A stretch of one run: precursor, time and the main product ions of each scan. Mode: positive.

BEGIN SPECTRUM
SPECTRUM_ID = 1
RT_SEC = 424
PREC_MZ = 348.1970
80.9496 9.72,
137.0612 21.86,
178.8797 14.58,
185.1327 9.72,
203.1488 44.95,
213.0889 12.95,
218.8558 10.53,
219.1445 12.15,
219.1742 100.00,
226.0735 10.53,
227.1042 10.93,
253.0621 13.35,
268.9642 9.72,
273.1169 9.72,
281.1143 12.55,
291.1648 10.12,
309.1594 11.74,
332.0353 10.12,
335.1529 55.86,
335.3161 13.35,
336.1537 15.38,
348.1968 93.95
END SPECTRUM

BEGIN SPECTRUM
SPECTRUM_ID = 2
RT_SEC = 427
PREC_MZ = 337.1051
135.0052 16.35,
208.9547 12.50,
212.9236 10.58,
281.0848 5.77,
292.9533 5.29,
294.1380 10.58,
306.2914 21.63,
313.8699 10.10,
319.2382 10.10,
319.2601 11.54,
335.0253 9.61,
335.1603 8.65,
335.1833 9.14,
335.2274 14.90,
335.2534 12.50,
337.1094 100.00
END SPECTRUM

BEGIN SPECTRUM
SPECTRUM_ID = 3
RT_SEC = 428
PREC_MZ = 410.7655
163.9902 18.01,
164.0197 25.34,
187.0255 30.00,
249.8772 21.34,
254.2771 21.34,
324.2508 23.33,
331.2252 56.69,
335.2084 18.66,
339.2207 46.66,
343.1937 100.00,
344.1959 52.69,
345.1990 18.01,
347.1526 16.66,
361.2112 48.66,
362.2058 18.66,
367.2006 22.00,
368.1118 21.34,
381.2205 22.67,
393.2707 16.66,
403.4698 22.00,
408.2834 20.67,
410.7631 88.67
END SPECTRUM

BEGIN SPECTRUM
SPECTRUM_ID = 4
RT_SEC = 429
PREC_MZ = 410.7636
138.9886 13.95,
163.0172 15.11,
167.0298 13.18,
184.0754 10.85,
188.9513 15.50,
216.9399 13.56,
223.0649 13.95,
278.9577 12.40,
295.1964 21.31,
313.9890 11.24,
329.2681 11.24,
331.2226 29.08,
339.2200 14.73,
343.1960 100.00,
346.2040 13.18,
357.2245 24.41,
361.2033 27.51,
367.1953 13.18,
392.7592 14.73,
398.3199 13.18,
408.7580 11.24,
410.7637 74.80
END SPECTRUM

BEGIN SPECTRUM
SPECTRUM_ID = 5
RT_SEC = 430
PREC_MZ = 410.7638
91.0473 12.33,
136.9958 11.41,
138.9129 10.50,
163.0077 15.53,
172.9182 18.26,
226.0434 11.87,
233.0925 15.06,
244.8614 15.53,
254.0631 10.96,
257.0072 11.41,
268.0984 14.61,
295.1986 11.41,
317.2279 16.89,
331.2250 21.46,
343.1931 62.55,
357.2293 14.61,
357.2849 17.35,
361.2063 100.00,
367.2423 10.96,
395.1571 15.53,
399.7705 25.12,
410.7654 59.81
END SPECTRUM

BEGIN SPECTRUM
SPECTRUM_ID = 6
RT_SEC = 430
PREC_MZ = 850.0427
86.0996 8.39,
105.1052 9.58,
154.9910 11.38,
182.1159 9.58,
184.0760 8.08,
227.9330 11.38,
245.9334 10.18,
266.9343 7.78,
274.9682 8.98,
289.9430 8.39,
431.9407 12.88,
471.0508 8.69,
478.3398 17.97,
504.3461 11.68,
656.9817 10.18,
675.9716 14.67,
800.9344 8.08,
808.0038 100.00,
809.0121 21.25,
809.9793 8.69,
846.5441 8.08,
850.0509 34.74
END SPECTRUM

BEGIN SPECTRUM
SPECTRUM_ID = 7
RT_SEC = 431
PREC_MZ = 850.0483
221.0782 12.11,
227.0095 9.01,
241.0087 10.25,
246.9266 10.87,
328.9944 9.01,
362.2113 10.56,
367.2304 9.94,
405.7591 9.63,
479.3285 11.18,
505.3463 8.70,
528.2263 11.49,
563.9602 10.25,
612.5807 8.70,
675.9768 11.49,
676.9906 9.94,
693.9835 9.94,
806.9305 10.56,
807.9974 100.00,
809.0024 18.63,
814.5213 13.35,
846.5511 10.25,
850.0510 49.07
END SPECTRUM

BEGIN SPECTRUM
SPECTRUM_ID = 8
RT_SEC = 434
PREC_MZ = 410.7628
125.0040 11.41,
163.0197 14.10,
184.0738 11.07,
185.0852 12.08,
191.0232 10.40,
192.8673 11.41,
200.9680 11.74,
253.1051 10.40,
258.0175 8.72,
279.1729 9.39,
295.1957 10.06,
318.0217 10.74,
332.2213 9.06,
339.2219 13.09,
343.1952 100.00,
344.2033 25.17,
360.1914 9.06,
361.2066 61.43,
362.1673 9.73,
362.2178 21.47,
391.3193 10.74,
410.7663 78.86
END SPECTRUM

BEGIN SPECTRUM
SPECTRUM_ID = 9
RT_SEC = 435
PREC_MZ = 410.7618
163.0177 18.18,
184.0739 17.80,
198.9662 13.64,
223.0995 10.61,
233.0900 14.01,
246.9917 12.50,
249.1062 12.50,
260.9962 14.01,
331.2165 21.59,
331.2439 12.50,
340.2346 11.36,
343.1670 21.22,
343.1967 92.04,
345.1956 12.12,
351.0908 10.23,
360.2121 12.12,
361.2060 52.64,
362.2079 28.78,
367.1873 21.22,
404.1478 10.99,
408.2661 27.66,
410.7631 100.00
END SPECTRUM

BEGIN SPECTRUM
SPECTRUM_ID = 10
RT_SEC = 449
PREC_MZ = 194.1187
127.1400 7.86,
135.0438 10.88,
148.9944 7.25,
151.9798 8.15,
153.9337 7.86,
165.0851 11.48,
165.1331 5.44,
194.1205 100.00
END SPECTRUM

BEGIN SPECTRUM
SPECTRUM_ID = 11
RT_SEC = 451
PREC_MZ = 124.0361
123.0248 11.50,
123.0569 100.00,
123.0929 7.25,
123.1062 6.00,
124.0565 10.25,
124.0890 13.75
END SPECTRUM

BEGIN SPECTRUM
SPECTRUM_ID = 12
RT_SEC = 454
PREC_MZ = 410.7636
86.0982 25.39,
160.9841 11.92,
163.0151 19.62,
189.0412 11.92,
203.0610 17.69,
203.0998 12.30,
205.0491 10.00,
309.9150 10.00,
314.9171 10.77,
336.2084 10.00,
339.1874 16.15,
339.2233 40.38,
343.1949 100.00,
344.2000 23.84,
345.2223 12.30,
349.2311 10.00,
358.2527 10.77,
359.2061 13.46,
361.2060 17.69,
372.8206 18.08,
377.8285 10.77,
410.7688 71.53
END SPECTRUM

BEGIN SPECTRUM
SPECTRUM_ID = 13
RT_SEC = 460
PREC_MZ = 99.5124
88.0053 100.00,
97.0042 47.27,
97.0279 41.82,
98.0068 50.93
END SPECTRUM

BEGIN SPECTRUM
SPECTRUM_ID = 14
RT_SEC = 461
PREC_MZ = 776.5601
117.0691 4.35,
119.0869 3.16,
121.1025 4.76,
125.0005 5.85,
146.9795 5.17,
184.0745 100.00,
204.0869 6.05,
264.2654 3.16,
294.3148 8.95,
295.3179 3.21,
307.3005 9.47,
385.2228 2.95,
385.2751 70.31,
386.2785 20.34,
392.2900 24.62,
393.2959 4.24,
466.3334 4.50,
508.2821 3.67,
635.5396 13.13,
636.5449 5.28,
693.9808 5.90,
776.5545 54.64
END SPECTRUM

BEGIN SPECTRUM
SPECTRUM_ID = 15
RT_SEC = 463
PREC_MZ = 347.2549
85.1009 8.69,
125.1349 6.59,
162.9243 6.88,
207.0003 5.09,
238.9191 6.29,
239.8175 4.49,
261.8745 11.38,
276.9833 8.98,
299.8939 5.99,
302.1559 9.28,
305.2434 5.99,
306.2555 5.39,
308.1355 9.88,
321.9345 7.48,
334.1839 8.39,
337.1266 5.39,
339.9103 6.59,
343.9673 7.18,
347.2580 100.00
END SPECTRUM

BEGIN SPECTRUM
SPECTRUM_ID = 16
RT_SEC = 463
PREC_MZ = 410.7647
86.0964 14.90,
109.0995 16.15,
134.9772 15.22,
185.9440 10.56,
205.2069 9.94,
281.1102 8.70,
313.2145 13.05,
331.1111 9.63,
343.1411 14.28,
343.1951 56.84,
344.2033 12.11,
345.0415 9.31,
357.2051 25.46,
361.2099 23.91,
363.2072 12.11,
367.1992 9.01,
372.2436 9.63,
381.7535 13.05,
406.2664 9.31,
408.1774 8.70,
408.2031 11.18,
410.7621 100.00
END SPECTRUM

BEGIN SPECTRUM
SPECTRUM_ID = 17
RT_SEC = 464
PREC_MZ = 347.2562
120.0371 5.91,
185.0191 14.17,
221.1192 7.09,
258.9569 6.30,
303.1660 6.70,
322.8418 5.12,
327.9463 7.87,
345.2816 12.21,
347.2564 100.00
END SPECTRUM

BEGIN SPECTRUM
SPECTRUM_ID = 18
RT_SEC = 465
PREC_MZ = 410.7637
81.0710 17.31,
162.9927 19.23,
171.0684 16.66,
178.1712 14.75,
184.0791 24.35,
189.0106 16.66,
205.0915 21.15,
215.9944 26.93,
257.0818 16.66,
265.2705 16.03,
275.1249 16.66,
301.2083 19.87,
317.8170 18.59,
331.1741 15.38,
339.2166 34.62,
343.1899 68.60,
345.7888 14.75,
357.2367 29.49,
361.2130 100.00,
371.1845 16.03,
408.7057 17.94,
410.7596 60.89
END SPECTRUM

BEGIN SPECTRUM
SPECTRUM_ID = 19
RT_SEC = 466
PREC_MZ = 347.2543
83.0841 8.48,
132.9892 10.27,
136.0595 11.61,
163.1123 10.71,
185.0536 10.71,
247.2224 10.27,
277.1706 10.27,
280.0085 8.04,
300.8339 11.61,
331.2190 9.38,
338.9319 12.95,
345.2061 8.93,
345.2291 7.59,
347.2586 100.00
END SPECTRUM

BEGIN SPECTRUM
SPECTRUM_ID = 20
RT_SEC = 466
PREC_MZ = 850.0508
175.9958 6.55,
183.9553 10.48,
184.0768 10.70,
185.1348 7.21,
231.0235 6.77,
245.9407 7.86,
299.9308 9.39,
303.0984 6.99,
305.9844 7.86,
358.9346 7.21,
478.3187 7.21,
575.5180 8.73,
626.5376 10.26,
655.9699 7.21,
675.9771 17.03,
676.0221 6.55,
805.5062 7.21,
807.8590 6.99,
807.9183 8.08,
807.9989 100.00,
809.0173 11.13,
850.0585 45.85
END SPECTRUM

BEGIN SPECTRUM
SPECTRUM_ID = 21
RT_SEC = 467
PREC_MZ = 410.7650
125.0003 23.41,
159.0104 12.30,
177.1666 11.11,
184.0713 10.31,
185.1298 8.73,
216.0254 9.52,
241.9729 11.90,
313.2048 9.12,
321.2057 21.83,
331.2114 17.07,
339.2171 14.28,
343.1979 100.00,
344.1914 16.66,
347.2003 11.11,
359.7048 14.28,
361.2064 57.96,
362.2029 15.08,
362.8665 9.52,
363.1843 18.25,
364.8251 9.12,
381.1459 9.92,
388.7180 9.52
END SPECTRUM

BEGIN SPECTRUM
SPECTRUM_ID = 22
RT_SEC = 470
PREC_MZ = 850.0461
184.0716 16.13,
196.0227 5.88,
293.9779 9.15,
297.2217 6.10,
305.9794 5.66,
431.9580 6.32,
451.9532 6.10,
472.1983 6.10,
478.3328 7.62,
517.1863 7.41,
526.3243 5.88,
631.8885 6.54,
656.4348 6.32,
675.9711 9.80,
676.7090 6.32,
807.7274 6.32,
807.9991 100.00,
808.1229 6.54,
809.0217 15.03,
810.0085 6.54,
814.5287 9.15,
850.0393 27.22
END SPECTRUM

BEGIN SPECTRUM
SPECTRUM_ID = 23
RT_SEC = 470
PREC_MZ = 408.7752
81.0729 32.10,
83.0872 32.10,
151.0063 33.33,
163.0144 83.94,
167.0196 34.57,
177.0022 33.33,
178.0250 32.10,
189.0099 49.39,
190.0606 35.79,
198.0082 41.97,
293.1439 39.50,
313.2018 35.79,
329.2098 37.04,
343.1945 100.00,
354.1893 62.94,
361.2072 98.78,
375.1161 32.10,
381.2299 43.21,
384.9181 45.68,
395.7647 67.92,
400.7779 48.14,
406.3294 43.21
END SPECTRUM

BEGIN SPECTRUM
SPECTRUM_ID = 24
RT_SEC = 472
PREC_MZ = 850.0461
129.8374 13.29,
144.0448 9.49,
146.0280 9.49,
184.0787 28.81,
226.0767 11.71,
248.9513 11.08,
299.9369 12.98,
317.9451 11.71,
362.2907 10.76,
411.9306 10.44,
504.3468 10.13,
549.1724 10.76,
603.5432 11.08,
635.9686 11.71,
668.5149 9.81,
804.9507 10.13,
807.9962 100.00,
809.0062 35.45,
815.5287 15.19,
834.4824 12.66,
848.5347 11.40,
850.0556 43.36
END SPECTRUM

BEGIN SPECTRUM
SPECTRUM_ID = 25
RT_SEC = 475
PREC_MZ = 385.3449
109.1030 17.97,
149.1095 12.45,
149.1408 12.45,
159.1195 17.97,
161.1483 14.28,
175.1484 16.13,
205.1959 22.58,
229.9903 14.75,
245.1781 13.83,
247.2346 12.45,
255.2097 12.45,
272.3032 15.21,
298.8099 16.13,
329.1997 32.25,
331.2110 20.74,
338.3443 14.75,
364.7834 12.90,
365.3331 13.37,
367.3314 50.68,
376.2948 14.75,
383.2835 24.89,
385.3473 100.00
END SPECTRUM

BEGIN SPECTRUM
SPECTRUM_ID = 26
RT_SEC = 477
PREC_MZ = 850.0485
184.0743 7.14,
274.1347 5.65,
284.0161 4.98,
305.9816 5.98,
405.0947 5.81,
419.7113 5.98,
472.2645 4.82,
473.1820 6.48,
487.3770 5.32,
506.3063 4.82,
523.9507 5.15,
546.9207 5.15,
550.6772 5.15,
563.9593 7.81,
601.8770 5.98,
675.9738 7.97,
693.9917 8.97,
808.0014 100.00,
808.9976 14.45,
815.5078 6.15,
847.5345 9.64,
850.0506 28.08
END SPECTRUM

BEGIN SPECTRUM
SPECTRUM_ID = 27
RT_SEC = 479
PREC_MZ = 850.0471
166.0313 9.39,
184.0711 14.32,
245.9413 11.86,
259.9995 6.71,
305.9867 6.93,
340.9236 7.83,
365.2531 6.26,
370.9873 6.71,
449.3132 6.71,
621.3490 7.16,
655.9888 8.06,
675.9799 6.49,
685.2450 7.60,
739.6849 7.16,
744.5467 6.49,
766.8427 6.26,
802.8915 6.49,
808.0004 100.00,
808.9055 7.83,
809.0024 35.79,
814.4569 11.86,
850.0448 16.77
END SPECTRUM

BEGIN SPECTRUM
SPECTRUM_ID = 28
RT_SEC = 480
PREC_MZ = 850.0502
185.0854 6.76,
204.1127 7.92,
220.0381 7.69,
225.9351 6.76,
248.9062 7.46,
267.9816 7.46,
289.8602 7.46,
317.9396 8.16,
478.3228 6.29,
543.9650 6.52,
589.4143 6.76,
675.9878 11.89,
693.9982 7.69,
706.5282 8.39,
755.4318 8.39,
803.8696 6.76,
805.9138 7.46,
808.0012 100.00,
809.0004 18.18,
809.9938 11.19,
847.5071 9.56,
850.0569 31.93
END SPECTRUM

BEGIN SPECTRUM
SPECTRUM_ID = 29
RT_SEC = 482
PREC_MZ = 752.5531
97.0674 16.31,
146.9816 21.47,
159.1228 15.76,
163.0156 12.23,
184.0747 54.88,
201.1672 9.24,
215.1748 9.78,
266.2878 9.51,
364.2576 61.96,
389.3044 100.00,
390.3129 24.73,
504.3494 10.05,
512.3199 13.32,
571.4819 15.49,
577.5286 17.66,
578.5539 10.60,
611.4583 11.41,
611.5319 31.25,
611.5667 11.68,
612.5533 9.78,
695.4577 14.14,
752.5594 96.48
END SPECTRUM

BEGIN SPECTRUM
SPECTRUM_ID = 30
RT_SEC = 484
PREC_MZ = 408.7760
87.1019 33.72,
126.0396 35.96,
169.8581 46.07,
184.0743 57.32,
197.1511 38.21,
212.0431 39.33,
264.2690 35.96,
271.2453 35.96,
310.3128 38.21,
313.2047 34.84,
330.0220 32.59,
331.2210 75.29,
343.1955 100.00,
367.1896 74.17,
371.2873 42.70,
387.2732 30.35,
391.2650 31.47,
403.3704 35.96,
403.7035 35.96,
406.2477 31.47,
406.3111 32.59,
407.2651 31.47
END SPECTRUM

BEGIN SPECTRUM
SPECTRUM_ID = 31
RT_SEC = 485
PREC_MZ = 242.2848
85.1026 5.48,
97.1020 5.07,
147.0794 4.87,
242.2869 100.00
END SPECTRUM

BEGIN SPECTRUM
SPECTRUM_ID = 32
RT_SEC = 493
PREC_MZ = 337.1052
204.1005 7.06,
242.0992 12.94,
248.1016 8.23,
268.0707 5.49,
273.0228 8.23,
279.2063 7.45,
310.2530 6.27,
312.3230 7.45,
313.8260 7.84,
319.1938 11.37,
331.2203 16.86,
334.9715 9.02,
335.1487 5.10,
335.2150 7.84,
335.2994 6.67,
337.1054 100.00
END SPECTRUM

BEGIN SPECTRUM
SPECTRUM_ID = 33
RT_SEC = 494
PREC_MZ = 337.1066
137.1291 75.72,
147.1197 54.51,
170.0466 93.93,
213.0415 33.33,
226.8993 48.48,
248.9440 100.00,
274.8957 72.68,
284.0287 78.75,
292.8480 51.48,
307.2704 63.62,
310.8488 51.48,
335.3893 100.00
END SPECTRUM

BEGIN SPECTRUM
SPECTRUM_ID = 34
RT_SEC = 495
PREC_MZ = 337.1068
145.0673 8.90,
241.2260 8.47,
251.9429 5.93,
274.2581 6.78,
292.0147 8.47,
308.7169 6.78,
333.9246 5.51,
335.2169 8.47,
337.1059 100.00
END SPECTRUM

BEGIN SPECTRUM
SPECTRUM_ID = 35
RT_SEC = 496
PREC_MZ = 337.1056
97.1014 6.48,
106.0622 5.98,
135.0105 5.73,
136.0671 6.98,
145.9875 3.24,
181.0520 6.23,
217.9487 6.48,
221.9496 5.98,
249.8911 4.49,
253.8366 2.99,
291.2552 4.24,
294.0823 4.74,
312.8864 4.99,
325.2672 4.24,
332.9327 5.98,
335.2292 3.74,
337.1068 100.00
END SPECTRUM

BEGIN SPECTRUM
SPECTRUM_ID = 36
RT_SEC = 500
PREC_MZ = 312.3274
89.0666 5.80,
97.0977 7.46,
142.1862 5.25,
171.0800 4.70,
174.9877 5.80,
183.0341 7.73,
195.9219 4.97,
207.2250 11.05,
247.9164 5.25,
258.0164 3.87,
258.0875 5.25,
268.3035 8.01,
270.0845 7.46,
270.2805 4.70,
271.2751 6.08,
272.8575 5.80,
295.2081 3.87,
310.3130 11.88,
312.3306 100.00
END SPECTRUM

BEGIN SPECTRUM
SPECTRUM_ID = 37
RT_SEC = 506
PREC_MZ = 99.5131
78.9974 27.39,
88.0240 47.61,
96.9938 33.33,
97.0097 100.00,
97.0298 35.72
END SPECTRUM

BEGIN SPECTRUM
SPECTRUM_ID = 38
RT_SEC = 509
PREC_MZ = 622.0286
125.9948 3.78,
212.9161 6.07,
287.9453 2.44,
289.9385 2.76,
291.9390 2.84,
311.9532 5.99,
319.9701 3.47,
329.9567 6.07,
331.9523 3.47,
332.9548 3.08,
357.2380 3.78,
413.9753 3.94,
440.7553 3.16,
457.9933 3.16,
477.9836 2.60,
532.5062 2.52,
540.0081 10.72,
558.0028 4.18,
619.2560 3.00,
619.3719 3.31,
620.3274 2.76,
622.0286 100.00
END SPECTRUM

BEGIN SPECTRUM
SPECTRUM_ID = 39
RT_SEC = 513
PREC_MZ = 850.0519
83.0855 5.62,
180.9647 4.92,
181.0329 5.62,
184.0757 18.98,
184.8904 5.45,
192.9481 6.33,
236.9637 5.62,
305.9783 7.73,
392.9887 4.92,
478.3296 7.73,
543.9728 6.68,
563.9593 8.44,
655.9833 6.68,
657.8407 5.10,
675.9747 15.47,
676.9783 6.68,
685.1414 6.68,
804.5493 5.10,
807.9982 100.00,
809.0114 10.19,
847.0125 10.19,
850.0472 31.47
END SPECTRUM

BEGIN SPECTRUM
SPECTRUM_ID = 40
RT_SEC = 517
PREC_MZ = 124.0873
97.0294 15.91,
115.9634 14.92,
116.9730 10.94,
124.0891 100.00
END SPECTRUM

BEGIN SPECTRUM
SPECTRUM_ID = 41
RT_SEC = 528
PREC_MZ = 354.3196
74.9352 5.50,
89.0415 6.25,
107.0495 5.00,
131.0910 15.25,
135.1158 8.00,
138.1342 5.00,
147.0581 5.25,
147.0816 5.00,
149.1285 5.50,
184.0712 5.50,
197.1978 6.75,
313.2562 8.25,
320.2072 7.50,
323.2791 6.25,
331.3031 100.00,
332.2979 12.00,
333.3176 6.00,
335.3011 5.25,
339.2276 5.75,
346.2118 5.75,
351.9983 6.50,
354.3212 91.02
END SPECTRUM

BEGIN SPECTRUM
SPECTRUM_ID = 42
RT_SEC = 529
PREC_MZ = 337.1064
123.0806 7.21,
212.9021 6.87,
212.9478 7.56,
237.1182 7.21,
256.8719 11.68,
295.1920 8.59,
296.1543 7.90,
312.8598 9.28,
337.1066 100.00
END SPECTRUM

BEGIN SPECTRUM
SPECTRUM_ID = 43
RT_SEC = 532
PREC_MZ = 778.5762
107.0854 4.75,
135.1181 4.75,
146.9841 7.45,
184.0746 100.00,
185.0771 5.04,
307.2979 7.17,
358.3108 3.76,
385.2736 30.49,
389.3088 42.92,
390.3089 13.05,
392.2955 11.77,
512.3092 4.68,
635.5470 5.60,
636.5480 4.11,
637.5562 10.21,
638.5591 4.04,
693.9920 6.24,
721.4568 4.97,
775.6066 4.90,
776.4761 4.11,
776.5582 27.03,
778.5757 29.49
END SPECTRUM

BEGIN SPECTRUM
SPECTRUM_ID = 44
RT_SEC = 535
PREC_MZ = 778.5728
79.0527 6.20,
119.0866 6.58,
146.9812 12.96,
184.0750 100.00,
185.0756 7.15,
294.3116 10.01,
361.2768 7.15,
385.2752 40.04,
389.3079 39.75,
390.2802 8.77,
390.3063 10.39,
392.2986 8.96,
393.2908 8.87,
513.3135 7.62,
635.5361 7.91,
637.5542 6.01,
693.9869 8.11,
721.4802 8.67,
775.5762 5.62,
775.6247 6.29,
776.5601 45.39,
778.5698 49.19
END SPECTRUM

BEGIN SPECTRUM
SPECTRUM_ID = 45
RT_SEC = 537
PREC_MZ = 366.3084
85.1021 5.87,
87.1000 3.35,
105.0465 4.07,
124.9780 3.47,
125.0008 11.25,
135.1181 3.35,
145.0267 3.95,
152.0590 2.75,
184.0233 2.99,
184.0742 100.00,
185.0771 2.87,
186.0809 3.83,
217.1433 3.47,
236.8796 4.31,
264.2715 78.08,
265.2706 7.43,
284.2967 3.95,
336.2802 3.71,
357.3039 29.35,
357.7931 9.58,
357.8925 3.23,
364.3337 4.55
END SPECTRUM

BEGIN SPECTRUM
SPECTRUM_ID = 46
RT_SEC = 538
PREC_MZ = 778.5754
121.1044 6.63,
184.0750 100.00,
185.0780 8.12,
292.3003 5.31,
307.3035 6.79,
358.3242 4.29,
385.2769 36.06,
386.2799 5.62,
389.3062 37.48,
390.2830 11.63,
390.3102 11.87,
392.2907 7.73,
393.2952 5.08,
591.5234 5.78,
597.4810 4.53,
634.5876 4.45,
637.5525 10.07,
723.4985 4.21,
775.0461 4.92,
775.5258 5.08,
776.5581 28.81,
778.5715 37.62
END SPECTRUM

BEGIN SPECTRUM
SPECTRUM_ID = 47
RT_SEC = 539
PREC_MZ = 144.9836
116.9718 8.09,
117.9636 8.94,
121.9694 100.00,
131.9609 8.09,
136.9710 16.17,
144.9842 60.01
END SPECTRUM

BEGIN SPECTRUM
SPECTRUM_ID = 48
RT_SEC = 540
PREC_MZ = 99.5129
84.9944 52.78,
88.0014 45.83,
88.0229 36.11,
97.0134 100.00,
98.0053 25.00
END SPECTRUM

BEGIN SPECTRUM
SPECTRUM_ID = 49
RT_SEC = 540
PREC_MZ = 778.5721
97.1010 5.35,
119.0846 6.07,
121.1029 5.00,
146.9816 17.04,
184.0750 100.00,
185.0771 5.53,
307.3036 8.65,
385.2745 27.93,
386.2780 11.60,
389.3086 33.98,
390.2767 13.29,
390.3074 19.80,
392.2898 11.95,
466.3251 5.62,
508.2846 6.24,
597.4901 6.42,
637.5540 7.05,
693.9859 7.67,
774.6053 9.28,
775.5587 5.71,
776.5607 27.93,
778.5750 22.12
END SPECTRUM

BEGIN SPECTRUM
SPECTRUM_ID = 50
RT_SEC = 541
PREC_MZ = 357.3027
86.0944 7.82,
184.0258 12.93,
184.0763 100.00,
186.1386 9.52,
190.9376 7.48,
248.2398 6.81,
250.1104 6.12,
258.0940 5.44,
264.1606 15.99,
264.2291 7.48,
264.2713 62.26,
333.8260 9.52,
355.2361 15.99,
355.2873 27.22
END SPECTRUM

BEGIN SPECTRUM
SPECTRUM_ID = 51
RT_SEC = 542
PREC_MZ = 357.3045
95.0839 6.48,
115.9639 4.02,
125.0022 6.92,
156.1028 4.46,
184.0741 100.00,
185.0806 5.13,
263.9361 5.80,
264.2680 39.06,
265.2715 12.27,
266.2806 8.04,
278.1527 2.68,
284.3004 9.82,
301.2481 8.70,
308.8955 5.36,
314.1734 7.37,
329.7702 5.80,
338.2208 4.02,
351.8297 4.91,
355.1990 6.70,
355.2231 3.79,
355.2795 13.39
END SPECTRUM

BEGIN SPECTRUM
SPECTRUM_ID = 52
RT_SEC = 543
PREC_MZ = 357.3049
125.0035 5.40,
184.0750 100.00,
185.0738 3.34,
186.0753 6.17,
214.1338 4.88,
253.1791 4.11,
253.8580 4.11,
264.2682 46.02,
265.2723 11.57,
291.2289 4.88,
307.8073 7.45,
321.0692 7.71,
332.3159 7.45,
351.8311 6.17,
355.1974 2.83,
355.2841 13.37,
355.3745 6.43,
357.3036 31.88
END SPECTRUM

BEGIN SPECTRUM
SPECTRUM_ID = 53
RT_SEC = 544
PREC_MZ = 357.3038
86.0912 8.11,
95.0816 10.04,
97.0839 12.74,
110.0629 13.12,
115.9630 8.11,
138.1335 6.95,
184.0499 13.12,
184.0737 100.00,
189.0089 14.67,
195.0940 13.51,
217.0892 10.42,
262.2548 8.11,
264.2685 60.60,
265.2647 12.74,
284.2966 10.81,
310.8586 12.74,
311.9753 8.50,
333.8526 7.34,
351.8209 13.90,
355.2501 8.50,
355.2844 13.12,
357.3036 39.38
END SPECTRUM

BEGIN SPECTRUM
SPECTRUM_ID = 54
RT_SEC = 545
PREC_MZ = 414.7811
142.9941 9.12,
184.0748 100.00,
191.0154 12.65,
218.9465 8.83,
248.2515 10.00,
261.1067 10.00,
265.2693 9.41,
270.0184 10.00,
279.9807 12.06,
293.1209 9.41,
301.1729 18.24,
385.2673 30.59,
393.7599 9.41,
394.1781 10.30,
394.2720 57.08,
395.6924 8.83,
400.7884 8.83,
401.7697 23.23,
403.2732 60.01,
403.7720 30.59,
404.2748 28.54,
413.2320 10.59
END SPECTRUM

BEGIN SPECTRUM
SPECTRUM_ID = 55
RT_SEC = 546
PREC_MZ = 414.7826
109.0993 14.14,
171.0133 12.68,
184.0737 100.00,
210.1890 12.32,
211.0618 11.60,
224.1407 11.96,
256.0658 11.60,
258.0034 13.77,
264.2665 15.58,
385.2668 36.60,
386.0323 11.96,
386.2752 12.68,
394.2282 11.96,
394.2672 15.22,
394.7696 22.11,
401.7694 33.33,
403.2748 79.35,
403.7714 38.04,
404.2785 48.90,
404.7788 19.20,
407.7238 12.32,
412.2937 17.03
END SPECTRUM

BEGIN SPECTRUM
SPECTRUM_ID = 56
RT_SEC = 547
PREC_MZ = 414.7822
95.0825 12.50,
104.1179 11.05,
173.0130 10.75,
184.0768 100.00,
185.0819 15.41,
258.0064 10.17,
293.1565 11.05,
312.3712 10.47,
357.2394 19.48,
371.2697 9.88,
392.7731 10.75,
393.2750 10.47,
394.2681 28.78,
394.4159 15.70,
394.7713 18.02,
395.2603 11.33,
403.2790 68.02,
403.7737 38.96,
404.2711 31.69,
404.7778 13.37,
405.7771 14.83,
414.7859 10.75
END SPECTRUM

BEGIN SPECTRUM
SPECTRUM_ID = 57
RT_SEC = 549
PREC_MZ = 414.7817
109.1016 19.68,
184.0743 62.45,
199.0343 9.61,
252.0876 9.38,
295.0196 10.07,
300.1623 10.07,
310.1454 8.92,
339.2264 16.93,
385.2617 12.13,
387.2621 9.16,
392.7791 9.16,
394.2617 13.96,
394.7674 18.76,
395.2710 9.16,
395.7572 9.61,
403.2740 100.00,
403.7757 31.35,
404.2699 46.90,
404.7714 29.05,
405.2586 10.07,
405.7808 11.21,
412.8062 10.99
END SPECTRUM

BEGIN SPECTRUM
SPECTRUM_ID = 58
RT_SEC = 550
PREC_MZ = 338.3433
80.9434 6.87,
83.0855 5.94,
95.0772 10.00,
97.0659 9.38,
97.1020 7.19,
123.1033 9.38,
134.0961 6.87,
154.1066 9.06,
168.1441 8.44,
170.1592 9.69,
184.1725 8.44,
198.1901 10.00,
219.1984 8.44,
222.1160 7.81,
224.2153 9.69,
225.1849 6.56,
226.2164 10.63,
249.8886 6.87,
298.3121 9.69,
321.3098 11.25,
336.1655 6.25,
338.3398 100.00
END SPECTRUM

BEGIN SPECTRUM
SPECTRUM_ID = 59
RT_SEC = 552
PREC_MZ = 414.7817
161.0092 7.84,
184.0741 77.54,
208.0324 7.84,
294.1589 10.68,
295.1555 9.15,
301.1438 9.37,
331.2192 8.28,
367.2533 9.15,
385.2699 19.82,
386.2682 10.46,
391.9389 8.06,
394.2638 47.49,
394.7754 18.74,
395.2602 20.26,
395.4464 9.15,
403.2723 100.00,
403.7683 42.92,
404.2750 42.92,
404.7376 8.72,
404.7704 22.44,
405.7757 11.33,
413.2655 49.90
END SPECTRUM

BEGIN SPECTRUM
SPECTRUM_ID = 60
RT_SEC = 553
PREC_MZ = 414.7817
152.9738 9.74,
165.0180 12.89,
184.0740 100.00,
224.0448 10.89,
294.1560 21.48,
296.1487 10.03,
301.1441 9.74,
301.1918 10.89,
385.2638 45.85,
385.7527 11.18,
393.2722 16.33,
394.2647 20.06,
394.7677 17.48,
395.2735 26.37,
402.8085 15.76,
403.2689 60.45,
403.7759 25.51,
404.2708 44.70,
404.7794 28.93,
405.2709 12.04,
412.7758 13.18,
413.2628 57.03
END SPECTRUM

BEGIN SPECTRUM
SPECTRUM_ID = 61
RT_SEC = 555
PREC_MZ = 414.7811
167.0376 11.17,
179.0287 8.63,
184.0755 100.00,
212.0086 8.63,
255.3073 10.15,
294.1527 14.21,
339.2264 11.17,
342.2563 10.15,
349.1873 8.88,
385.7750 13.96,
392.7684 11.17,
394.1753 8.63,
394.2707 19.29,
394.8901 9.14,
395.7805 12.94,
401.7794 13.20,
403.2721 79.93,
403.7709 42.90,
404.2713 43.65,
404.7759 13.71,
405.2720 18.27,
413.2660 39.33
END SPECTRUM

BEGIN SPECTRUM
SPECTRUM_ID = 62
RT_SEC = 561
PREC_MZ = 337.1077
97.1005 9.73,
114.9559 8.17,
149.1152 8.17,
151.1477 7.39,
185.1911 8.56,
203.8775 5.06,
218.1009 10.89,
226.0915 9.34,
228.9172 19.85,
288.8071 7.39,
308.8638 6.23,
313.2189 8.56,
322.2592 6.23,
335.1702 12.06,
335.2165 11.29,
337.1068 100.00
END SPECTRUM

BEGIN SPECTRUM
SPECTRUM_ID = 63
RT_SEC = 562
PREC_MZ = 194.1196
135.0424 34.81,
153.9333 5.18,
154.9661 9.26,
194.1212 100.00
END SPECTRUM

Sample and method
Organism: Mus musculus
MS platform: Bruker impact HD (Q-TOF)
Preparation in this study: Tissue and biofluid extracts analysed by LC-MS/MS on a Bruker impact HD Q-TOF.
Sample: treatment: poly(I:C) (maternal immune stimulation); time: embryonic day 17.5; material: maternal brain
Project: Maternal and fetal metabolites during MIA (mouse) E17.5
